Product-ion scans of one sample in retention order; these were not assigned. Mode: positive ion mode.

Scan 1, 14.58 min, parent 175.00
91.0593   1.00
95.0897   0.91
81.0771   0.91
119.0490   0.88
65.0386   0.80
55.0545   0.78
67.0543   0.75
105.0710   0.73
83.0929   0.69
119.0854   0.66
93.0740   0.62
107.0866   0.58
79.0589   0.55
133.1010   0.54
115.0541   0.46
69.0699   0.45
95.0533   0.42
109.1011   0.36
121.1010   0.34
53.0388   0.33
51.0232   0.31
148.1119   0.30
138.9926   0.28
131.0853   0.27
62.9291   0.27
128.0619   0.25
57.0701   0.25
145.1010   0.24
100.1154   0.24
77.0408   0.24
72.0443   0.24
105.0458   0.23
89.0445   0.21
149.0232   0.21
147.1166   0.19
63.0230   0.19

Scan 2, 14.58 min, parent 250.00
95.0897   1.00
81.0771   0.54
109.1011   0.54
67.0543   0.50
55.0545   0.45
83.0929   0.37
91.0593   0.34
69.0699   0.26
79.0589   0.26
93.0740   0.19
97.1044   0.19
119.0854   0.18
133.1010   0.18
65.0386   0.17
59.0606   0.17
105.0710   0.16
107.0866   0.16
121.1011   0.16
53.0389   0.15
136.0756   0.14
115.0541   0.14
95.0533   0.14
123.1167   0.13
77.0408   0.12
147.1166   0.11
175.1480   0.11
85.0714   0.10
71.0491   0.10
113.0344   0.10
97.0680   0.09
128.0619   0.09
111.0803   0.09
123.0803   0.09
244.0925   0.08
57.0701   0.08
135.1166   0.08

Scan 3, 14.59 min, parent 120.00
91.0593   1.00
67.0543   0.98
55.0545   0.78
79.0589   0.72
59.0493   0.63
58.0653   0.62
81.0771   0.54
65.0386   0.54
60.0445   0.46
105.0710   0.46
59.0731   0.45
95.0533   0.42
118.0861   0.40
53.0388   0.35
51.0232   0.33
98.9874   0.31
50.0154   0.30
105.0458   0.27
93.0740   0.27
69.0699   0.27
100.0789   0.26
95.0897   0.21
53.0025   0.19
103.0564   0.16
62.9292   0.15
55.0181   0.14
89.0445   0.14
94.0693   0.13
108.0580   0.12
77.0408   0.12
115.0541   0.11
63.0230   0.11
107.0866   0.11
58.0289   0.10
69.0335   0.10
117.0572   0.10

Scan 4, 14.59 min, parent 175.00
91.0593   1.00
95.0897   0.91
81.0771   0.87
119.0490   0.79
65.0386   0.77
55.0545   0.75
67.0543   0.70
105.0710   0.66
119.0854   0.66
83.0929   0.64
93.0740   0.58
79.0589   0.52
133.1010   0.51
107.0866   0.51
69.0699   0.44
115.0541   0.43
95.0533   0.41
109.1011   0.37
53.0389   0.33
51.0232   0.30
121.1011   0.30
148.1120   0.26
72.0443   0.26
128.0619   0.25
77.0408   0.24
131.0854   0.24
105.0459   0.23
57.0701   0.23
63.0230   0.22
100.1153   0.21
89.0445   0.21
138.9926   0.21
145.1011   0.20
147.1167   0.20
135.0439   0.19
149.0232   0.18

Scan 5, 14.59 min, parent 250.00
95.0897   1.00
109.1011   0.57
81.0772   0.55
55.0545   0.47
67.0543   0.46
83.0929   0.37
91.0593   0.34
69.0699   0.27
79.0589   0.25
93.0740   0.20
59.0606   0.18
133.1010   0.18
97.1044   0.18
119.0854   0.17
65.0387   0.17
121.1011   0.16
107.0866   0.16
105.0710   0.16
53.0389   0.15
95.0533   0.15
115.0541   0.14
77.0408   0.14
136.0756   0.14
123.1167   0.13
71.0491   0.12
147.1167   0.12
175.1479   0.11
113.0344   0.10
128.0619   0.10
85.0714   0.10
97.0680   0.10
123.0803   0.09
111.0803   0.09
96.0931   0.09
159.1167   0.09
161.1323   0.09

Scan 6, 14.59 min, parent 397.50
59.0606   1.00
91.0593   0.12
79.0589   0.08
105.0710   0.08
117.0909   0.07
173.1324   0.07
67.0543   0.07
81.0772   0.06
119.0854   0.06
55.0545   0.06
297.0666   0.05
233.1534   0.05
95.0897   0.05
93.0740   0.04
215.1429   0.04
295.0688   0.04

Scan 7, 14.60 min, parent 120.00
67.0543   1.00
91.0593   1.00
55.0545   0.81
79.0590   0.67
59.0494   0.61
58.0653   0.60
65.0387   0.53
81.0772   0.51
59.0732   0.45
105.0710   0.43
60.0446   0.39
95.0534   0.38
118.0862   0.36
51.0233   0.36
53.0389   0.34
50.0154   0.33
105.0459   0.27
98.9874   0.25
69.0699   0.24
93.0740   0.24
100.0790   0.21
95.0897   0.18
53.0025   0.17
62.9292   0.15
77.0408   0.13
103.0565   0.13
58.0290   0.13
55.0181   0.12
69.0335   0.12
94.0693   0.11
115.0542   0.11
107.0867   0.10
89.0446   0.10
63.0230   0.10
117.0698   0.08
108.0581   0.08

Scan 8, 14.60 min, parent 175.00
91.0593   1.00
81.0772   0.86
95.0897   0.84
119.0491   0.81
65.0387   0.75
67.0543   0.71
55.0545   0.68
105.0710   0.66
83.0929   0.64
93.0740   0.64
119.0854   0.63
107.0866   0.53
79.0589   0.53
133.1010   0.49
95.0534   0.41
69.0699   0.40
115.0541   0.40
109.1011   0.38
121.1011   0.34
53.0389   0.28
72.0443   0.27
51.0232   0.27
57.0701   0.26
77.0408   0.26
138.9926   0.26
131.0854   0.25
135.0438   0.24
128.0619   0.24
100.1154   0.23
145.1011   0.23
148.1120   0.22
105.0458   0.20
109.0647   0.20
62.9292   0.19
63.0230   0.18
147.1167   0.18

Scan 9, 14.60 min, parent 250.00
95.0897   1.00
109.1011   0.56
81.0772   0.56
67.0543   0.52
55.0545   0.43
83.0930   0.37
91.0593   0.34
69.0699   0.26
79.0589   0.25
59.0606   0.22
93.0740   0.21
119.0854   0.20
107.0866   0.18
133.1010   0.18
105.0710   0.17
65.0387   0.16
97.1044   0.16
95.0534   0.16
121.1011   0.16
53.0389   0.15
77.0408   0.15
115.0541   0.15
136.0756   0.14
123.1167   0.12
71.0491   0.12
175.1480   0.12
111.0804   0.11
147.1167   0.10
128.0620   0.10
97.0680   0.10
85.0715   0.10
113.0344   0.09
145.1011   0.09
123.0803   0.09
244.0925   0.09
159.1167   0.09

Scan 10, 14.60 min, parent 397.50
59.0605   1.00
91.0593   0.14
59.0494   0.13
117.0909   0.11
105.0710   0.08
79.0589   0.08
173.1323   0.07
67.0543   0.07
81.0772   0.06
119.0854   0.06
55.0545   0.06
95.0897   0.06
233.1534   0.06
297.0666   0.05
175.1327   0.05
215.1428   0.05
93.0740   0.05
295.0688   0.05

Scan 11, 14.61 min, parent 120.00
67.0543   1.00
91.0593   0.92
55.0545   0.75
59.0493   0.69
79.0589   0.64
58.0653   0.56
65.0386   0.51
81.0771   0.50
59.0731   0.44
95.0533   0.41
60.0446   0.41
105.0710   0.39
53.0388   0.36
50.0154   0.32
118.0861   0.30
51.0232   0.28
98.9874   0.27
105.0458   0.26
69.0699   0.26
93.0740   0.21
100.0790   0.20
95.0897   0.19
62.9292   0.15
53.0025   0.15
94.0693   0.13
103.0565   0.12
55.0181   0.12
77.0408   0.11
115.0540   0.10
58.0289   0.10
63.0231   0.10
107.0866   0.09
69.0335   0.09
89.0445   0.08
71.0491   0.08
117.0697   0.08

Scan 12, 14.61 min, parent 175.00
91.0593   1.00
95.0897   0.90
81.0771   0.89
119.0490   0.87
67.0543   0.78
55.0545   0.78
65.0386   0.77
83.0929   0.70
105.0710   0.67
93.0740   0.63
119.0854   0.60
79.0589   0.55
107.0866   0.52
109.1011   0.49
69.0699   0.47
133.1010   0.47
95.0533   0.47
115.0541   0.40
53.0388   0.33
135.0439   0.32
121.1010   0.31
51.0232   0.30
72.0443   0.27
57.0701   0.26
77.0408   0.25
105.0458   0.24
100.1153   0.24
138.9925   0.24
131.0854   0.24
128.0619   0.22
125.0596   0.22
109.0647   0.20
145.1011   0.20
63.0230   0.19
62.9292   0.19
147.1166   0.19

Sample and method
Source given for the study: Air samples (PM2.5)
Instrument: Q Exactive HF-X
Sample: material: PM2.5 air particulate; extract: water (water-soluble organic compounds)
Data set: MCOH LC-Orbitrap HRMS ESI+ WSOC Dataset
